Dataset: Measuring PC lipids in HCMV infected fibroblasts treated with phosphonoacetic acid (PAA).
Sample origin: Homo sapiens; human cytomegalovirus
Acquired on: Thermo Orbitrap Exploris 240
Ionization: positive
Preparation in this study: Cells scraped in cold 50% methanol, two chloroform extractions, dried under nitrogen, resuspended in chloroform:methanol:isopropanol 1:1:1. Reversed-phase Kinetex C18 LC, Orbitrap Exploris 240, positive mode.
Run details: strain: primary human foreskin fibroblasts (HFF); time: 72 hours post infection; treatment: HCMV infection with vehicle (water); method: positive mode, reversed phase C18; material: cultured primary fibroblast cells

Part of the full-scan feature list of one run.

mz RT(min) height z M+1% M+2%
816.5738 6.26 2.8e5 - - -
423.3260 6.26 2.6e5 - - -
337.2738 6.26 1.7e5 - - -
226.2529 6.26 1.7e5 - - -
843.6668 6.26 1.6e5 - - -
860.6089 6.26 1.6e5 - - -
795.5148 6.27 5.5e5 1 68 -
625.3811 6.27 4.2e5 - - -
677.4945 6.27 4.2e5 - - -
817.4966 6.27 3.2e5 1 55 -
1062.6543 6.27 3.2e5 - - -
1041.6758 6.27 2.4e5 - - -
684.4556 6.27 2.2e5 - - -
773.5324 6.29 3.0e5 1 55 -
1181.7511 6.29 2.8e5 - - -
698.4715 6.29 2.4e5 - - -
420.3191 6.29 2.1e5 - - -
317.2410 6.29 2.0e5 - - -
783.5139 6.29 1.5e5 - - -
772.5478 6.29 1.3e5 - - -
841.4968 6.29 1.1e5 - - -
716.2294 6.31 3.2e5 - - -
566.4179 6.31 1.6e5 - - -
303.2255 6.31 1.3e5 - - -
221.1172 6.31 1.0e5 - - -
879.4967 6.32 6.8e5 1 46 -
1170.7441 6.32 3.3e5 1 101 -
814.5594 6.32 3.0e5 - - -
717.5536 6.32 2.0e5 - - -
900.5597 6.34 4.6e5 1 49 -
738.5279 6.34 2.5e5 - - -
664.4909 6.34 2.1e5 - - -
1015.4714 6.34 2.1e5 - - -
800.5799 6.34 1.8e5 - - -
778.5588 6.34 1.7e5 - - -
755.5218 6.34 1.6e5 - - -
864.5737 6.34 1.3e5 - - -
566.4542 6.34 1.3e5 - - -
761.5884 6.34 1.1e5 - - -
873.4872 6.34 1.0e5 - - -
238.1672 6.34 7.8e4 - - -
694.5221 6.35 7.2e5 1 56 -
599.5031 6.35 6.6e5 1 36 -
672.5408 6.35 6.6e5 1 42 -
520.4357 6.35 2.9e5 - - -
1104.6172 6.35 1.8e5 - - -
743.4828 6.35 1.3e5 - - -
903.4971 6.37 3.8e5 1 51 -
1182.6338 6.37 3.2e5 - - -
746.5327 6.37 1.5e5 - - -
534.4514 6.37 8.9e4 - - -
749.5318 6.39 6.4e5 1 45 -
712.4862 6.39 5.7e5 1 53 -
793.4965 6.39 4.2e5 1 41 -
313.2737 6.39 3.8e5 - - -
463.4258 6.39 3.7e5 - - -
833.5006 6.39 2.8e5 - - -
626.3847 6.39 2.3e5 - - -
850.6509 6.39 1.9e5 - - -
804.6100 6.39 1.8e5 - - -
836.6346 6.39 1.6e5 - - -
467.3825 6.39 9.5e4 - - -
362.9260 6.39 8.6e4 - - -
878.6183 6.40 2.9e5 - - -
642.4078 6.40 2.8e5 - - -
808.6065 6.40 1.7e5 - - -
531.4621 6.40 8.3e4 - - -
926.5752 6.42 5.0e5 1 69 -
816.5749 6.42 4.5e5 1 38 -
764.5434 6.42 4.2e5 1 45 -
840.5755 6.42 3.8e5 1 53 -
1047.7317 6.42 1.2e5 - - -
867.5102 6.42 1.1e5 - - -
719.5696 6.42 1.0e5 - - -
923.5027 6.43 3.3e5 - - -
769.4992 6.43 2.9e5 - - -
1004.6816 6.43 2.2e5 1 72 -
618.4643 6.43 1.7e5 - - -
944.6216 6.43 1.5e5 - - -
562.4024 6.43 1.1e5 - - -
604.4493 6.43 9.6e4 - - -
340.3573 6.45 4.4e5 1 31 -
986.6692 6.45 2.6e5 1 61 -
230.2114 6.45 1.5e5 - - -
550.5304 6.45 1.1e5 - - -
213.2044 6.45 1.1e5 - - -
834.6220 6.47 7.6e5 1 46 -
734.4966 6.47 7.5e5 1 49 30
698.5561 6.47 7.2e5 1 34 -
720.5377 6.47 7.0e5 1 57 -
738.5645 6.47 3.4e5 1 45 -
608.4650 6.47 2.4e5 - - -
761.5883 6.47 2.1e5 - - -
756.4788 6.47 2.0e5 1 65 -
228.2322 6.47 1.6e5 - - -
799.6767 6.47 1.6e5 - - -
757.5377 6.48 6.8e5 1 51 -
690.5067 6.48 6.1e5 1 58 -
862.6534 6.48 5.8e5 1 57 -
848.6373 6.48 4.3e5 1 65 -
813.5023 6.48 3.6e5 1 53 -
871.5317 6.48 2.1e5 - - -
835.4853 6.48 1.6e5 - - -
895.5310 6.48 1.6e5 - - -
724.4892 6.48 1.5e5 - - -
437.3450 6.48 1.1e5 - - -
788.6155 6.48 9.9e4 - - -
1026.6936 6.50 6.5e5 1 64 -
866.5753 6.50 3.5e5 - - -
955.4871 6.50 3.3e5 - - -
740.5202 6.50 2.3e5 - - -
716.4624 6.50 1.8e5 - - -
556.2544 6.50 1.0e5 - - -
1048.6747 6.51 7.3e5 1 64 31
963.7450 6.51 5.1e5 - - -
634.4805 6.51 4.4e5 - - -
836.4630 6.51 3.9e5 1 53 -
859.5151 6.51 3.2e5 1 53 -
708.5544 6.51 3.0e5 - - -
828.5606 6.51 2.2e5 - - -
811.5324 6.51 2.0e5 - - -
551.5029 6.51 2.0e5 - - -
949.7298 6.51 1.8e5 - - -
640.5875 6.51 1.5e5 - - -
760.5492 6.51 1.1e5 - - -
900.5812 6.53 6.2e5 - - -
662.4751 6.53 5.3e5 1 55 -
921.6985 6.53 4.5e5 - - -
1020.5825 6.53 3.6e5 - - -
935.7137 6.53 2.7e5 - - -
463.3780 6.53 1.8e5 - - -
924.2702 6.55 3.9e5 - - -
890.5760 6.55 2.8e5 - - -
926.2695 6.55 2.4e5 - - -
297.2188 6.55 1.4e5 - - -
760.5123 6.56 4.9e5 1 39 -
431.3520 6.56 1.7e5 - - -
800.5793 6.56 1.6e5 - - -
750.5043 6.56 1.1e5 - - -
708.5355 6.58 2.9e5 - - -
214.2165 6.58 2.1e5 - - -
635.4837 6.58 1.6e5 - - -
662.5117 6.58 1.4e5 - - -
238.2528 6.58 1.3e5 - - -
883.5303 6.59 8.2e5 1 51 -
711.5408 6.59 6.6e5 1 34 -
601.5190 6.59 5.9e5 1 50 -
801.5627 6.59 3.8e5 - - -
1017.4870 6.59 3.7e5 1 47 -
938.6690 6.59 3.2e5 1 58 -
875.5023 6.59 3.2e5 - - -
741.5504 6.59 2.3e5 - - -
924.6516 6.59 2.2e5 - - -
842.5878 6.59 1.8e5 - - -
809.5171 6.59 1.6e5 - - -
216.1958 6.59 1.6e5 - - -
787.6035 6.59 1.5e5 - - -
862.4789 6.61 7.2e5 1 56 -
563.4670 6.61 5.6e5 1 55 -
823.5452 6.61 4.7e5 1 50 -
905.5127 6.61 3.0e5 - - -
896.6224 6.61 2.8e5 - - -
664.5873 6.61 2.0e5 - - -
506.4566 6.61 1.9e5 - - -
650.5721 6.61 1.9e5 - - -
469.3650 6.61 1.7e5 - - -
736.4904 6.61 1.5e5 - - -
365.3047 6.61 1.1e5 - - -
710.4731 6.63 2.4e5 - - -
834.5258 6.63 2.1e5 - - -
622.5399 6.63 1.7e5 - - -
698.2553 6.63 1.6e5 - - -
748.5125 6.63 1.4e5 - - -
550.4103 6.63 7.9e4 - - -
716.5661 6.64 5.1e5 - - -
698.5566 6.64 2.5e5 - - -
893.5512 6.64 2.4e5 - - -
447.3468 6.64 2.4e5 - - -
811.4821 6.64 2.0e5 1 45 -
610.1839 6.64 2.0e5 - - -
481.3984 6.64 1.4e5 - - -
283.2631 6.64 1.3e5 - - -
734.5694 6.66 3.8e5 - - -
712.4908 6.66 3.6e5 - - -
886.6229 6.67 5.1e5 - - -
864.6399 6.67 4.5e5 - - -
950.6691 6.67 4.3e5 - - -
559.5164 6.67 3.6e5 - - -
742.4783 6.67 3.1e5 - - -
652.6357 6.67 2.3e5 - - -
901.5178 6.69 6.5e5 1 42 -
964.6843 6.69 4.9e5 1 78 -
922.6378 6.69 4.8e5 - - -
1043.5034 6.69 3.4e5 - - -
581.5731 6.69 2.3e5 - - -
710.6767 6.69 2.1e5 - - -
928.5905 6.71 6.9e5 - - -
735.5726 6.71 2.7e5 - - -
794.4960 6.71 2.4e5 - - -
611.1850 6.71 1.3e5 - - -
716.5224 6.72 8.1e5 - - -
1235.7984 6.72 3.6e5 - - -
688.4299 6.72 3.4e5 - - -
531.4071 6.72 3.3e5 - - -
850.6534 6.72 2.9e5 - - -
749.5326 6.72 2.7e5 - - -
1067.5034 6.72 2.2e5 - - -
888.4953 6.74 5.4e5 - - -
988.6847 6.74 4.7e5 1 62 -
715.5746 6.74 3.4e5 - - -
925.5172 6.75 4.9e5 - - -
946.6378 6.75 3.6e5 - - -
721.5849 6.75 2.9e5 - - -
676.4915 6.75 2.5e5 - - -
714.5057 6.77 7.9e5 - - -
1052.7090 6.77 3.4e5 - - -
774.5755 6.79 4.7e5 - - -
674.4139 6.79 4.0e5 - - -
717.5256 6.79 3.8e5 - - -
768.4934 6.79 3.1e5 - - -
889.4981 6.79 2.8e5 - - -
766.5339 6.79 2.7e5 - - -
792.5756 6.80 5.5e5 1 73 -
1433.1060 6.80 4.3e5 - - -
1076.8420 6.82 8.0e5 2 90 -
664.5270 6.82 6.5e5 - - -
930.6062 6.82 5.4e5 - - -
764.5332 6.82 4.9e5 - - -
787.5293 6.82 3.5e5 - - -
776.5808 6.83 7.7e5 - - -
931.6111 6.83 6.4e5 - - -
855.5143 6.83 4.6e5 - - -
721.5517 6.83 2.7e5 - - -
252.2686 6.85 5.2e5 - - -
664.4912 6.85 4.5e5 - - -
794.0453 6.85 4.4e5 - - -
701.5591 6.88 5.2e5 - - -
877.5041 6.88 5.1e5 - - -
997.5068 6.88 4.2e5 - - -
636.4960 6.88 3.6e5 - - -
490.3887 6.88 2.6e5 - - -
786.5268 6.88 2.3e5 - - -
611.6083 6.90 5.7e5 - - -
597.5921 6.90 4.9e5 - - -
802.5353 6.90 4.3e5 - - -
806.4926 6.90 4.1e5 - - -
491.4570 6.90 3.8e5 - - -
811.5301 6.91 6.0e5 - - -
766.5958 6.91 5.2e5 - - -
586.5041 6.91 4.1e5 - - -
999.2909 6.91 2.5e5 - - -
662.5124 6.93 3.3e5 - - -
577.5186 6.93 1.9e5 - - -
858.5259 6.95 4.7e5 - - -
724.5699 6.96 7.3e5 - - -
894.6062 6.96 3.7e5 - - -
715.5099 6.96 3.7e5 - - -
767.5392 6.96 3.5e5 - - -
832.2413 6.96 2.8e5 - - -
727.0388 6.96 2.4e5 - - -
256.0462 6.96 1.8e5 - - -
769.5573 6.98 5.8e5 - - -
751.5657 6.98 3.5e5 - - -
779.5394 6.99 4.8e5 - - -
791.6271 6.99 4.0e5 - - -
813.4987 6.99 2.6e5 - - -
257.1876 6.99 2.3e5 - - -
310.2310 7.01 3.3e5 - - -
285.2980 7.06 7.8e5 - - -
828.5505 7.11 7.0e5 - - -
744.0468 7.12 6.4e5 - - -
1512.0981 7.17 7.0e5 - - -
1540.1292 7.19 8.4e5 - - -
1358.8367 7.19 7.4e5 - - -
803.5423 7.19 7.4e5 - - -
798.5286 7.19 3.5e5 - - -
414.2696 7.20 7.6e5 - - -
705.5626 7.20 4.7e5 - - -
842.6268 7.22 7.8e5 - - -
788.6166 7.22 4.6e5 - - -
1578.0629 7.22 3.9e5 - - -
1524.0997 7.23 8.2e5 1 94 -
714.5422 7.23 5.1e5 - - -
859.6905 7.23 3.5e5 - - -
698.5118 7.25 7.9e5 1 72 -
1546.0855 7.25 7.0e5 1 93 -
430.2434 7.25 5.2e5 - - -
719.6056 7.26 6.5e5 - - -
1556.0829 7.26 6.4e5 1 100 -
1505.1364 7.26 6.0e5 - - -
855.5689 7.26 3.2e5 - - -
917.5298 7.28 7.2e5 - - -
296.2153 7.30 6.1e5 - - -
1128.7381 7.30 5.3e5 - - -
280.1624 7.30 5.3e5 - - -
802.5353 7.30 4.6e5 - - -
835.5938 7.30 4.4e5 - - -
767.5756 7.31 6.3e5 - - -
891.6795 7.31 6.2e5 - - -
904.5264 7.31 4.8e5 - - -
1542.1435 7.31 4.7e5 - - -
789.5487 7.31 4.6e5 - - -
696.4944 7.31 4.4e5 - - -
877.6645 7.31 3.9e5 - - -
863.6486 7.31 3.4e5 - - -
849.6318 7.31 3.3e5 - - -
752.5200 7.33 5.6e5 - - -
361.2736 7.33 3.8e5 - - -
339.3452 7.33 3.7e5 - - -
759.2223 7.34 5.1e5 - - -
466.3798 7.34 5.1e5 - - -
684.2025 7.34 5.1e5 - - -
1106.7573 7.34 4.8e5 - - -
730.5695 7.34 3.7e5 - - -
809.6217 7.34 3.5e5 - - -
558.4727 7.36 7.8e5 - - -
828.6214 7.36 4.4e5 - - -
685.2037 7.36 3.8e5 - - -
506.3837 7.38 6.8e5 - - -
825.6481 7.41 7.8e5 - - -
653.6191 7.41 7.7e5 - - -
528.3083 7.41 7.3e5 - - -
768.4919 7.41 6.4e5 - - -
237.1638 7.41 3.0e5 - - -
1482.0844 7.42 5.4e5 - - -
756.4938 7.44 8.1e5 - - -
845.6752 7.55 8.3e5 - - -
704.5228 7.61 6.3e5 - - -
798.0936 7.63 8.3e5 - - -
225.1961 7.63 7.3e5 - - -
970.7178 7.63 6.5e5 - - -
780.5525 7.65 8.1e5 - - -
1519.1501 7.65 7.6e5 - - -
1594.1771 7.65 7.0e5 - - -
887.7206 7.66 5.3e5 - - -
797.6161 7.68 5.2e5 - - -
530.3239 7.69 8.1e5 - - -
754.5363 7.69 7.9e5 - - -
820.5839 7.69 4.7e5 - - -
652.6346 7.71 7.2e5 - - -
814.5594 7.71 4.3e5 - - -
813.5472 7.71 4.1e5 - - -
1486.1165 7.72 6.4e5 - - -
804.5473 7.72 5.9e5 - - -
746.5068 7.72 4.6e5 1 56 -
789.6445 7.72 4.1e5 - - -
817.5847 7.72 3.8e5 - - -
760.2212 7.72 3.2e5 - - -
803.6640 7.74 7.3e5 - - -
1510.1195 7.74 6.9e5 1 88 -
1534.1154 7.74 6.7e5 - - -
1462.1208 7.74 6.6e5 1 121 -
778.6200 7.74 6.0e5 - - -
280.1624 7.74 5.5e5 - - -
581.5725 7.74 5.0e5 - - -
740.4984 7.74 4.7e5 - - -
1485.1064 7.74 3.8e5 - - -
526.2923 7.76 4.3e5 - - -
821.5906 7.76 2.7e5 - - -
796.5228 7.77 4.9e5 - - -
1540.1480 7.77 4.2e5 - - -
946.5657 7.77 2.8e5 - - -
1237.8669 7.79 4.6e5 - - -
430.2435 7.79 4.4e5 - - -
838.5589 7.79 2.8e5 - - -
1250.8805 7.79 2.5e5 - - -
834.5258 7.79 2.1e5 - - -
818.5902 7.80 4.6e5 - - -
1514.1520 7.80 3.0e5 - - -
506.3235 7.80 2.5e5 - - -
820.5225 7.80 2.4e5 - - -
686.2011 7.80 2.3e5 - - -
858.5984 7.82 3.5e5 1 80 -
790.5131 7.82 2.6e5 - - -
844.6057 7.84 7.7e5 1 61 -
816.5504 7.84 7.1e5 - - -
781.6199 7.84 3.4e5 - - -
829.6792 7.84 2.6e5 - - -
1160.8016 7.85 5.1e5 - - -
742.5386 7.85 2.6e5 - - -
656.5822 7.85 2.1e5 - - -
850.5704 7.85 1.8e5 - - -
586.5039 7.87 5.8e5 - - -
670.5977 7.87 5.4e5 - - -
1546.1144 7.87 2.8e5 - - -
839.6637 7.87 2.3e5 - - -
1504.1171 7.88 6.2e5 - - -
1522.1191 7.88 4.2e5 1 143 -
628.5509 7.88 4.2e5 - - -
495.4140 7.88 3.1e5 - - -
578.4416 7.88 2.7e5 - - -
367.3765 7.88 2.2e5 - - -
871.6897 7.90 6.5e5 - - -
808.5252 7.90 4.6e5 - - -
823.6630 7.90 3.8e5 - - -
1530.1388 7.90 2.5e5 - - -
472.4360 7.90 2.2e5 - - -
1550.1247 7.90 2.2e5 - - -
805.6423 7.92 8.3e5 - - -
819.6591 7.92 7.4e5 - - -
